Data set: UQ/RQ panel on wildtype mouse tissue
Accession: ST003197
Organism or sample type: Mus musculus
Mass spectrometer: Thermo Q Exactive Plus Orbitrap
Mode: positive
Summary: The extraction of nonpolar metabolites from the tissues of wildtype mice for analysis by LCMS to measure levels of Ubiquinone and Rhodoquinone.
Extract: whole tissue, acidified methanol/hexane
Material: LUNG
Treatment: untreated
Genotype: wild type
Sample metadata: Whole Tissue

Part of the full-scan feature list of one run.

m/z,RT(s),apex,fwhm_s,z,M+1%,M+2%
622.545,261,2.3e4,5,-,-,-
695.435,262,4.1e4,13,-,-,-
866.707,263,6.2e4,5,-,-,-
797.646,263,4.2e4,9,-,-,-
859.683,263,4.0e4,7,1,61,-
667.526,263,3.8e4,5,-,-,-
776.431,263,3.8e4,16,-,-,-
744.438,263,3.6e4,17,-,-,-
970.738,263,3.4e4,3,-,-,-
700.548,263,3.1e4,6,-,-,-
990.748,263,2.8e4,9,-,-,-
989.697,263,2.8e4,5,-,-,-
613.349,263,2.7e4,50,-,-,-
631.470,263,2.7e4,18,-,-,-
878.597,263,2.7e4,10,-,-,-
810.543,263,2.5e4,6,-,-,-
785.584,263,5.9e4,9,-,-,-
732.424,263,5.8e4,31,-,-,-
757.594,263,5.1e4,7,-,-,-
813.638,263,5.1e4,16,-,-,-
865.154,263,4.6e4,5,-,-,-
615.623,263,4.6e4,9,-,-,-
969.660,263,4.2e4,9,-,-,-
798.671,263,4.0e4,12,-,-,-
765.505,263,3.9e4,15,-,-,-
812.656,263,3.9e4,14,-,-,-
703.493,263,3.0e4,8,-,-,-
717.573,263,2.9e4,10,1,52,-
602.606,263,2.5e4,6,-,-,-
808.116,263,2.4e4,7,-,-,-
854.707,263,2.4e4,5,-,-,-
946.726,264,6.4e4,20,-,-,-
925.662,264,6.3e4,4,-,-,-
993.669,264,6.0e4,9,-,-,-
899.680,264,5.0e4,15,-,-,-
766.509,264,4.8e4,5,-,-,-
788.619,264,4.7e4,6,-,-,-
721.476,264,4.7e4,16,-,-,-
673.466,264,4.4e4,6,-,-,-
957.729,264,4.0e4,14,-,-,-
